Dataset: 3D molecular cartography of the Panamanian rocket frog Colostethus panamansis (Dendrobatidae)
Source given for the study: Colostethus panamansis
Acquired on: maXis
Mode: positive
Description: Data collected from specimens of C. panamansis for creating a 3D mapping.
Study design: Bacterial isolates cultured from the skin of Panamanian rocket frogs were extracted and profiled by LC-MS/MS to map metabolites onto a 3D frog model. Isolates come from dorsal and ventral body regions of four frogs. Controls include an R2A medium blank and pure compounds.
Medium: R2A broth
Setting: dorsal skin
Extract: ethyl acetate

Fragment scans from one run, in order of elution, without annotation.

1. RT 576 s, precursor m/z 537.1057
159.0085   7, 165.0282   5, 177.0214   27, 178.0251   16, 179.0125   6, 195.0308   100, 196.0325   13, 197.0397   5, 205.0189   23, 211.0311   15, 213.0426   15, 214.0253   5, 223.0266   40, 224.0301   7, 232.0345   6, 241.0375   86, 242.0345   9, 325.0768   25, 326.0687   5, 335.0600   6, 353.0656   38, 354.0728   9, 371.0766   37, 372.0807   6, 389.0869   13, 390.0929   15, 406.2257   5, 475.2545   5

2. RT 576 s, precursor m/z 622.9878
269.9355   6, 289.9433   8, 290.9296   5, 331.9521   14, 333.9506   5, 351.9603   9, 353.9549   5, 373.9659   5, 391.9767   4, 393.9697   25, 413.9761   23, 415.9721   14, 455.9872   21, 457.9836   9, 475.9922   28, 477.9887   43, 540.0048   100, 541.0090   15, 558.0162   36

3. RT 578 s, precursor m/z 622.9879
125.9910   5, 248.9790   4, 269.9369   5, 287.9461   4, 289.9442   9, 290.9258   4, 311.9472   4, 329.9553   7, 331.9534   13, 333.9460   5, 351.9591   11, 353.9525   5, 393.9689   24, 395.9638   5, 413.9731   12, 415.9724   16, 455.9850   25, 457.9868   6, 475.9930   24, 477.9884   46, 540.0049   100, 541.0078   11, 558.0165   35

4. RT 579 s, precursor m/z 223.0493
109.0753   55, 112.0732   72, 118.9451   70, 165.0327   59, 167.0039   56, 172.0493   62, 174.1070   53, 181.0817   58, 182.1280   88, 190.0174   59, 191.0011   100, 199.0266   53, 208.0434   71, 208.0820   72, 209.0105   53, 209.0445   98, 210.0097   91

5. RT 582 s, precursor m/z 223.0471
98.0596   22, 135.0930   18, 151.0221   22, 158.0962   22, 165.0177   28, 167.8694   22, 169.0330   56, 178.1171   23, 185.9266   26, 190.9978   32, 195.0873   20, 197.0701   19, 198.9826   24, 207.0348   100, 209.0087   93

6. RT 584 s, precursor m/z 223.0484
115.0015   28, 120.0944   28, 123.0833   25, 133.9753   27, 135.1155   36, 138.0936   34, 139.0573   25, 148.9606   23, 163.0764   21, 165.9441   25, 179.0013   21, 189.0570   21, 191.0011   61, 207.0313   84, 208.0151   23, 209.0172   100, 210.0085   25, 214.9847   21, 216.9676   21

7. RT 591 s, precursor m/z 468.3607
131.0009   27, 144.0427   35, 145.0666   35, 151.0654   35, 162.9040   28, 163.0406   30, 179.1069   38, 199.0743   40, 205.0767   29, 212.9603   40, 215.0319   29, 224.0213   29, 241.2260   28, 243.1392   31, 251.1222   28, 259.0205   29, 261.0948   27, 262.9729   29, 326.9630   28, 331.1396   29, 355.0708   44, 365.1054   29, 373.1232   27, 386.0394   27, 413.1484   31, 449.1618   32, 451.3678   100, 452.3578   27

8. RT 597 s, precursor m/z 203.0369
97.0117   20, 108.0007   7, 108.9629   6, 109.0100   8, 110.0117   8, 112.0639   6, 127.8719   5, 133.9548   5, 134.9561   6, 144.0777   5, 146.9454   6, 154.0813   6, 179.0988   5, 184.0308   6, 185.0395   73, 186.0488   100, 187.0522   9

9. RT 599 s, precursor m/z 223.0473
124.0762   25, 135.0410   29, 159.0732   18, 164.0759   28, 170.0360   19, 170.0663   22, 178.9568   17, 191.0020   69, 191.9936   30, 192.9918   17, 196.9726   17, 207.0310   100, 208.0322   16, 209.0116   56, 209.0356   47, 211.0117   16

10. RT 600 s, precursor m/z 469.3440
109.0659   21, 178.9159   26, 187.1292   18, 197.1589   21, 218.9208   20, 223.0903   35, 249.0575   26, 251.0809   17, 267.0608   19, 267.1700   19, 275.1261   25, 280.1965   19, 294.0658   25, 295.1110   19, 306.9926   18, 310.1325   25, 319.1003   17, 333.1647   21, 345.0627   19, 353.0045   18, 370.1660   20, 375.1995   24, 381.0426   18, 432.2308   20, 449.9363   18, 450.1242   17, 451.3692   100, 452.3613   31

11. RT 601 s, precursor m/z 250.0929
113.9666   8, 134.0442   34, 135.0255   10, 137.0973   6, 152.0553   5, 153.0621   5, 164.9985   8, 165.0251   15, 167.0205   14, 176.9892   5, 182.0501   100, 183.0569   10, 184.0558   5, 189.1285   5, 191.1819   5, 195.1133   5, 224.9769   6, 233.1649   7, 234.1652   7, 248.0124   8

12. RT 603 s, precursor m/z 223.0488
109.0731   22, 125.0079   18, 144.0785   19, 159.0920   19, 161.1316   17, 163.0851   16, 169.0273   20, 169.0565   14, 169.0767   14, 171.0265   14, 180.9751   13, 190.0855   14, 191.0006   64, 191.9974   17, 192.9991   24, 207.0318   53, 208.0260   17, 209.0081   100, 211.0137   13, 221.0501   13

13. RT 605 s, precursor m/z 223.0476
98.0603   19, 105.0701   9, 112.9933   9, 119.0830   16, 124.9946   11, 142.9653   11, 149.0266   10, 153.1232   12, 165.0162   9, 165.1013   11, 167.0538   12, 169.0340   9, 171.0284   11, 178.0675   10, 190.9988   38, 196.9758   9, 197.0127   10, 198.9915   10, 204.1379   10, 207.0317   94, 208.0320   22, 209.0139   100, 209.0725   9, 211.0130   21

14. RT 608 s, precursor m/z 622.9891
204.9729   4, 274.9333   4, 289.9409   5, 291.9345   4, 309.9475   5, 329.9585   5, 331.9521   11, 351.9574   7, 353.9561   7, 393.9683   20, 413.9793   10, 415.9707   9, 455.9902   18, 457.9841   7, 475.9944   17, 477.9884   44, 540.0056   100, 541.0086   11, 558.0162   41, 602.0150   4

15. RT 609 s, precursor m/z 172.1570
98.0947   6, 102.0905   37, 103.0939   12, 105.0416   4, 116.1069   100, 118.9654   5, 125.1102   5, 128.9622   4, 130.0619   4, 155.0609   4, 160.0321   5

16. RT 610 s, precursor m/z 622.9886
125.9911   5, 269.9356   5, 289.9415   6, 291.9325   6, 331.9505   10, 351.9570   10, 353.9546   5, 393.9692   21, 395.9616   6, 411.9802   6, 413.9775   13, 415.9722   18, 455.9870   23, 457.9822   8, 475.9943   29, 477.9874   44, 478.9893   8, 540.0054   100, 541.0081   17, 558.0153   34, 559.0197   6

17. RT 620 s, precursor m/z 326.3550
109.0665   36, 118.0682   24, 122.0227   24, 122.0695   23, 132.9932   20, 135.0831   27, 159.0325   40, 181.1231   26, 186.2196   91, 187.0559   25, 196.0637   20, 207.0965   31, 208.1117   32, 268.9878   34, 277.0754   21, 310.3085   100, 311.3177   38, 324.3802   29

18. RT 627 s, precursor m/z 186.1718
96.0784   5, 97.0685   4, 99.0821   7, 99.1003   4, 109.0979   4, 110.0967   4, 116.0100   5, 116.1072   100, 116.9784   5, 117.1025   3, 118.9706   5, 132.0133   3, 148.9619   4

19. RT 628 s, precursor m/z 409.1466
131.0854   16, 137.0144   28, 153.0034   42, 155.0191   32, 157.0141   17, 165.1231   18, 169.0917   17, 171.0148   100, 174.9792   23, 176.0244   22, 183.0731   15, 185.0680   15, 190.1311   18, 202.0188   16, 223.1370   19, 224.1328   17, 225.0381   16, 250.2365   21, 282.0569   19, 310.1966   15, 325.7846   16, 337.2001   19, 347.2179   19, 363.2118   17, 365.1550   16, 369.1165   17, 394.1613   18, 407.2410   20

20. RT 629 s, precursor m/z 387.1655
115.0659   3, 116.0452   3, 147.1189   4, 169.0277   3, 172.7858   3, 175.0141   100, 175.0739   3, 177.9770   3, 181.0274   3, 188.1050   3, 193.0306   7, 204.0312   3, 214.0268   3, 225.0441   5, 231.0697   6, 236.1099   3, 238.0547   3, 253.0137   4, 275.0702   20, 299.0592   3, 301.0198   3, 313.1777   3, 314.1335   3, 324.2239   3, 331.1283   58, 332.1431   3, 333.1559   3, 342.1332   3

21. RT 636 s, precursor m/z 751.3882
99.0792   2, 172.9770   2, 214.0539   2, 235.1275   2, 259.1216   2, 309.1121   2, 324.1434   2, 335.2211   6, 337.2446   5, 337.3506   3, 338.2682   3, 339.2644   3, 353.1873   3, 365.3297   2, 367.1032   2, 409.2975   3, 411.2360   2, 437.1930   100, 438.1423   2, 438.1978   23, 439.1918   3, 448.2464   3, 570.2791   2, 604.0797   2, 659.2723   3, 703.2927   3, 728.4056   3, 749.2794   11

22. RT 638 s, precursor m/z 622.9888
125.9910   6, 269.9334   6, 274.9296   4, 289.9420   10, 290.9286   5, 329.9555   5, 331.9514   12, 333.9482   6, 351.9589   8, 352.9436   4, 393.9712   16, 395.9670   5, 411.9795   5, 413.9767   16, 415.9704   14, 455.9862   24, 457.9820   7, 475.9957   21, 477.9883   35, 540.0049   100, 541.0076   13, 558.0156   30, 559.0219   9

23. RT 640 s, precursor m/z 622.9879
269.9378   4, 287.9471   4, 289.9419   9, 292.9209   4, 329.9552   4, 331.9539   11, 349.9597   5, 351.9566   6, 353.9579   7, 373.9572   4, 393.9686   22, 395.9661   6, 411.9824   4, 413.9764   13, 415.9720   12, 455.9854   20, 457.9798   4, 475.9924   23, 476.9993   5, 477.9890   31, 478.9882   7, 540.0049   100, 541.0037   15, 558.0177   31

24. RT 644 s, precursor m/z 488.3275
109.1015   4, 119.0872   4, 124.0412   4, 126.0987   3, 136.0588   5, 137.0458   100, 138.0501   7, 157.0832   4, 163.1447   6, 173.1303   4, 181.1531   3, 187.0030   4, 197.0628   4, 214.9852   4, 231.1710   4, 232.0938   3, 235.0900   3, 248.9927   4, 283.1822   4, 335.2902   12, 336.2874   4, 343.1721   4, 368.9727   3, 444.3483   8, 445.3526   7, 446.3463   10, 471.3318   45, 472.3339   16

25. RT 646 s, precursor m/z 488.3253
95.0727   4, 123.0755   4, 127.1118   4, 135.0796   4, 136.0655   3, 137.0456   100, 145.0337   5, 147.9746   4, 167.1413   3, 173.0901   3, 193.0887   3, 201.1628   3, 203.0344   4, 227.1666   4, 237.0934   3, 243.1076   3, 258.0770   4, 273.9954   3, 313.1992   4, 335.2990   6, 351.0568   3, 443.3326   6, 444.1966   4, 444.3424   5, 446.3463   9, 471.3324   28, 472.3300   13, 488.3263   9

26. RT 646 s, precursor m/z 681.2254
112.0754   45, 157.0112   34, 195.1042   33, 207.1005   27, 217.0413   26, 235.1293   35, 237.0991   34, 261.1438   31, 279.1917   36, 282.0907   28, 287.1431   49, 305.1444   27, 319.2226   34, 328.0873   91, 335.2331   32, 357.0594   33, 384.2425   34, 397.1720   26, 399.1735   25, 422.1654   27, 437.1880   100, 448.0134   32, 452.2101   36, 545.2951   32, 591.2823   66, 592.2760   69, 635.2630   50, 636.2654   49

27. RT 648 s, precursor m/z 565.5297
112.0783   7, 147.1223   10, 172.0341   8, 192.1336   7, 220.1687   9, 234.0800   7, 248.1499   7, 266.0857   8, 268.2034   8, 270.9345   10, 281.2953   18, 282.2787   100, 283.2844   19, 293.1049   6, 299.3056   23, 300.3064   10, 305.2106   7, 309.3255   10, 310.3089   63, 311.3096   29, 352.1349   7, 353.0512   7, 454.2128   7, 466.0500   7, 507.2175   7, 531.1753   6, 539.3619   7, 563.3784   7

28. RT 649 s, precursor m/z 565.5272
182.8981   6, 187.0396   5, 213.0840   6, 230.0547   5, 235.1380   6, 257.2407   5, 265.1040   7, 265.1765   6, 281.2929   18, 282.2772   72, 283.2836   18, 293.1601   6, 299.2997   10, 309.3225   11, 310.3084   100, 311.3110   18, 312.3134   7, 313.1140   5, 317.0987   5, 323.2341   5, 327.3364   10, 328.3337   8, 338.1069   6, 379.7558   6, 435.3488   5, 521.2781   6, 563.2998   7, 563.3604   6

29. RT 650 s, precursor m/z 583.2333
95.0849   51, 105.0784   66, 150.1760   53, 176.0663   70, 183.0655   50, 189.1287   75, 203.0276   53, 209.0746   58, 229.1481   93, 237.1497   60, 245.1805   53, 249.1025   57, 249.1594   53, 251.1567   62, 277.1437   56, 280.0720   61, 299.1236   62, 324.1944   52, 373.0478   55, 396.2244   60, 399.2878   53, 416.1430   55, 425.1069   53, 467.1855   76, 496.0095   53, 522.3591   59, 541.1768   62, 558.0150   100

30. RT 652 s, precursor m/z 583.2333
188.9584   61, 190.0461   58, 207.1321   76, 223.0929   100, 228.1822   55, 237.1103   70, 245.1251   70, 251.1302   54, 275.1700   57, 312.1494   54, 316.8351   67, 321.2333   68, 323.2547   74, 324.1232   54, 339.9115   63, 353.1642   58, 368.0077   58, 372.7340   58, 397.0740   71, 434.1190   56, 455.1124   54, 455.2960   55, 475.9907   68, 517.2966   65, 541.2263   74, 557.9162   54, 558.0258   88, 580.3248   69

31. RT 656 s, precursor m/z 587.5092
101.0741   56, 111.0409   50, 118.0926   44, 173.1005   46, 185.0572   44, 188.9910   47, 196.0951   64, 205.1281   43, 217.0169   50, 221.0385   53, 259.1772   45, 263.0636   50, 271.1567   42, 277.1019   43, 285.1120   52, 289.1706   93, 331.2575   42, 333.1658   48, 335.1723   51, 341.2136   57, 399.1253   63, 409.0602   45, 441.2140   43, 455.2513   45, 468.3198   49, 477.0196   42, 558.0137   100, 585.2832   43

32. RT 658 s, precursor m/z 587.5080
117.9550   34, 162.9923   51, 165.0518   41, 167.0667   38, 191.1760   37, 198.0471   34, 201.1579   29, 229.1240   35, 232.1069   33, 244.1179   42, 261.1484   38, 296.1466   38, 305.1239   41, 309.2065   37, 322.3078   43, 336.0855   31, 345.1603   31, 359.0982   32, 370.2861   30, 380.2211   34, 386.2547   35, 435.6951   38, 437.1664   36, 441.2009   67, 445.2108   36, 488.3808   34, 558.0058   100, 584.2742   32

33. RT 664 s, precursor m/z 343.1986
95.0850   100, 132.0142   40, 136.0755   44, 138.1371   38, 155.1465   44, 183.8721   39, 226.0766   57, 229.1014   38, 233.1868   52, 246.1707   44, 254.0427   37, 274.1423   56, 282.2191   60, 283.1165   44, 289.2103   38, 298.1675   42, 341.2118   84

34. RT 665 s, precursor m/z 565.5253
110.0764   3, 137.0544   4, 162.9396   3, 165.0602   3, 172.1103   3, 175.0342   3, 180.0658   4, 183.0766   3, 191.0685   4, 211.1328   2, 251.0270   4, 251.1240   3, 270.3105   3, 281.1759   2, 281.2094   8, 281.2944   16, 281.7804   3, 282.2798   100, 283.2822   17, 299.3064   19, 303.1913   3, 309.3196   4, 310.3084   82, 311.3085   15, 327.3347   21, 328.3404   3, 373.3013   3, 546.2879   3

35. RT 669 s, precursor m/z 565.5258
107.0872   6, 109.1041   4, 137.1310   5, 176.0597   4, 182.0800   4, 213.0351   4, 216.9861   4, 253.0087   4, 253.1368   4, 280.1944   4, 281.2955   29, 282.2787   83, 283.2828   30, 286.0981   4, 289.2487   4, 299.3032   17, 300.3088   5, 309.3259   21, 310.3092   100, 311.3100   29, 327.3377   21, 328.3354   15, 341.2032   4, 349.1569   4, 508.1389   4, 519.2457   4, 547.3174   4, 563.3673   5

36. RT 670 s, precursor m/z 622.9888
204.9729   6, 269.9361   6, 287.9428   6, 289.9446   7, 292.9215   5, 329.9535   5, 331.9562   14, 349.9667   5, 351.9633   12, 371.9656   6, 393.9683   20, 413.9809   11, 415.9688   16, 455.9860   23, 475.9895   29, 477.9864   42, 519.9968   5, 540.0059   100, 541.0129   14, 558.0150   39, 559.0308   6

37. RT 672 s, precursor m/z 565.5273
103.1231   4, 135.0531   4, 157.0827   3, 163.7950   2, 173.0004   3, 179.0633   3, 266.1068   3, 271.1136   2, 279.1225   2, 281.2044   6, 281.2946   15, 282.2790   79, 283.2816   25, 292.1956   2, 299.3041   13, 301.3201   3, 305.2525   3, 309.3248   17, 310.3091   100, 311.3124   9, 312.3163   3, 327.3397   12, 328.3441   8, 377.2899   3, 486.1576   2, 502.3257   4, 519.3758   2, 531.5248   3

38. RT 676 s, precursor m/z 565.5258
107.0506   3, 109.1018   3, 110.0687   3, 112.0755   3, 166.0566   3, 173.0909   3, 179.0644   5, 202.0662   3, 281.2939   25, 282.2129   3, 282.2803   100, 283.2812   26, 288.9998   3, 299.3073   19, 300.3057   8, 301.1794   3, 309.3243   20, 310.2595   3, 310.3087   87, 311.3124   23, 317.2089   3, 327.3378   16, 337.2338   3, 369.1581   3, 477.2179   3, 478.2169   4, 519.3778   3, 563.3412   6

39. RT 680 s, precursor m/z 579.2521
100.1079   4, 115.0749   6, 131.0379   5, 171.1897   4, 173.0984   7, 176.0614   5, 181.0841   4, 184.8878   5, 205.0802   5, 208.2046   5, 210.1115   5, 233.0833   5, 245.0692   5, 250.7365   5, 263.1984   4, 282.2863   6, 293.2010   5, 301.1422   100, 302.1444   27, 303.1489   8, 332.1846   5, 351.2810   6, 374.0070   6, 391.2114   4, 417.2294   5, 422.4232   4, 517.2789   10, 577.3277   4

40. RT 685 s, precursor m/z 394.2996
111.1157   54, 119.0740   37, 121.1283   42, 134.0569   36, 135.1185   35, 137.0694   59, 137.0958   47, 138.0871   43, 149.0214   35, 151.1183   44, 155.1178   38, 179.0213   44, 194.0815   44, 205.1192   52, 213.0029   39, 215.0441   44, 230.1911   58, 234.1178   70, 237.1027   40, 259.1227   39, 262.1641   59, 290.0285   42, 291.1630   70, 333.2485   40, 336.2230   59, 349.2081   51, 358.2932   43, 392.3141   100

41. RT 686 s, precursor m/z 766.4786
121.0640   18, 133.0851   100, 135.0822   10, 147.0810   10, 165.0904   34, 177.1103   53, 191.1087   8, 193.1136   8, 207.1358   12, 209.1214   29, 219.1165   12, 224.9713   9, 235.1395   9, 247.2039   90, 248.2055   13, 255.1599   12, 273.2206   24, 283.1770   10, 291.2301   90, 292.2361   31, 318.2495   8, 335.2563   24, 341.2035   10, 437.1911   8, 509.2828   8, 591.4979   8, 749.4969   28, 750.5060   25

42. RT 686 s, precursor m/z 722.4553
107.0676   7, 121.0645   12, 131.0705   13, 133.0859   51, 165.0917   10, 177.1119   49, 196.9748   9, 209.1126   16, 221.1352   10, 223.0571   7, 227.0390   10, 247.2059   83, 248.2059   14, 265.1600   12, 273.2204   19, 283.1734   10, 291.2289   100, 292.2328   17, 301.1438   7, 335.2473   11, 339.1263   7, 369.2238   7, 409.0800   7, 425.0607   7, 573.4007   9, 705.4799   27, 706.4817   21, 719.4716   8

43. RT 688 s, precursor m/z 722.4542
121.0650   15, 133.0855   33, 147.0812   6, 149.0967   11, 163.1065   12, 165.0870   15, 167.1050   9, 177.1108   13, 178.1161   6, 179.1092   6, 211.1326   11, 219.1156   7, 221.1347   6, 239.0877   7, 239.1432   6, 247.1264   6, 247.2041   49, 248.1635   7, 248.2109   9, 255.1623   11, 273.2242   13, 289.2589   6, 291.2301   100, 292.2335   37, 307.1673   6, 335.2571   8, 705.4718   12, 706.4761   17

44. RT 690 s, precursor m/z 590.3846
107.0764   5, 117.0879   5, 121.0650   15, 133.0856   16, 147.0802   6, 149.1325   5, 159.1107   5, 165.0911   14, 173.0960   5, 177.1113   8, 192.9846   5, 209.1206   8, 237.1086   6, 247.2035   43, 248.2059   13, 273.2270   6, 291.2312   45, 292.2352   9, 310.3121   15, 313.1625   4, 317.2417   4, 319.2145   7, 335.2561   5, 447.2540   10, 573.3891   4, 587.4706   5, 587.5479   100, 588.5500   61

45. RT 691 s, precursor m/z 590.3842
109.0687   7, 121.0645   9, 133.0865   28, 137.1278   5, 147.0772   10, 149.0912   9, 163.1100   6, 165.0899   14, 177.1069   6, 178.1297   7, 191.1073   7, 193.1188   9, 216.9867   6, 247.2043   57, 248.2081   17, 251.0238   6, 257.1482   9, 291.2296   35, 305.2478   10, 310.3086   18, 335.2547   8, 447.2570   14, 573.4085   7, 574.3888   7, 587.4064   8, 587.5433   100, 588.3789   12, 588.5489   38

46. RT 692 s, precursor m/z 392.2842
97.0483   34, 111.0812   32, 121.1022   44, 137.1270   60, 149.0265   33, 153.0411   27, 163.1145   34, 188.1111   24, 191.0795   27, 191.1488   39, 195.0629   23, 207.1675   23, 227.0435   35, 235.1371   28, 236.1632   24, 237.1701   39, 238.1812   27, 250.1759   34, 309.0976   34, 315.1908   29, 335.1481   31, 345.2688   31, 347.1882   34, 357.2937   25, 390.2261   30, 390.2989   100

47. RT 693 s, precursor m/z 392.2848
109.0636   67, 116.0095   49, 139.0944   33, 149.0240   45, 150.0930   36, 153.0348   40, 162.0462   35, 209.0751   42, 227.1118   39, 238.1184   41, 281.1305   47, 317.2090   37, 323.1491   33, 333.2173   53, 334.2751   35, 335.1427   43, 335.2197   33, 348.2115   35, 357.2076   36, 368.7043   46, 372.3335   47, 390.2959   100

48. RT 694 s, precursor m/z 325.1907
110.0106   63, 112.1193   50, 122.0695   48, 123.0825   74, 146.0301   50, 150.9997   67, 152.0685   54, 173.0636   52, 179.1385   45, 185.1370   66, 223.1649   47, 236.1800   49, 269.1622   54, 270.2376   50, 282.1330   47, 293.2430   47, 301.2378   66, 305.1451   60, 308.1251   47, 323.1456   100, 323.2716   56

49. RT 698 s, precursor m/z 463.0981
167.0534   5, 182.0801   2, 207.0323   3, 210.0553   2, 223.0635   54, 224.0675   7, 225.0419   100, 226.0420   24, 227.0176   10, 229.0271   5, 266.9951   4, 280.1519   2, 281.0497   21, 282.0517   7, 283.0262   4, 284.0349   3, 285.0095   9, 297.0912   4, 299.0600   92, 299.1008   3, 300.0619   27, 301.0628   6, 303.0162   3, 355.0745   7, 356.0810   4, 359.0285   6, 418.1828   3, 447.4258   2

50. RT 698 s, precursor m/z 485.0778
133.0990   17, 152.0410   24, 167.0530   21, 195.1087   23, 198.1867   21, 208.0258   13, 209.0860   24, 223.0581   57, 224.0603   53, 225.0448   82, 226.0454   43, 227.0401   88, 227.1315   16, 228.0446   35, 229.0304   16, 247.0341   13, 283.0452   17, 287.0085   34, 299.0580   33, 300.0676   32, 301.0583   100, 302.0636   31, 303.0616   43, 305.0146   17, 357.0706   25, 362.0451   14, 425.2618   22, 450.3386   22

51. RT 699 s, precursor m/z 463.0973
167.0539   24, 173.0752   7, 207.0300   12, 211.0228   14, 212.0289   9, 223.0618   35, 224.0703   6, 225.0425   93, 226.0466   11, 227.0252   21, 242.2874   14, 245.0402   6, 252.0411   5, 265.0264   8, 267.9984   6, 281.0511   17, 283.0314   15, 283.1112   5, 285.0158   19, 299.0601   100, 300.0620   43, 301.0630   15, 303.0291   5, 321.2402   5, 355.0693   7, 374.0852   7, 402.1720   6, 420.1876   5
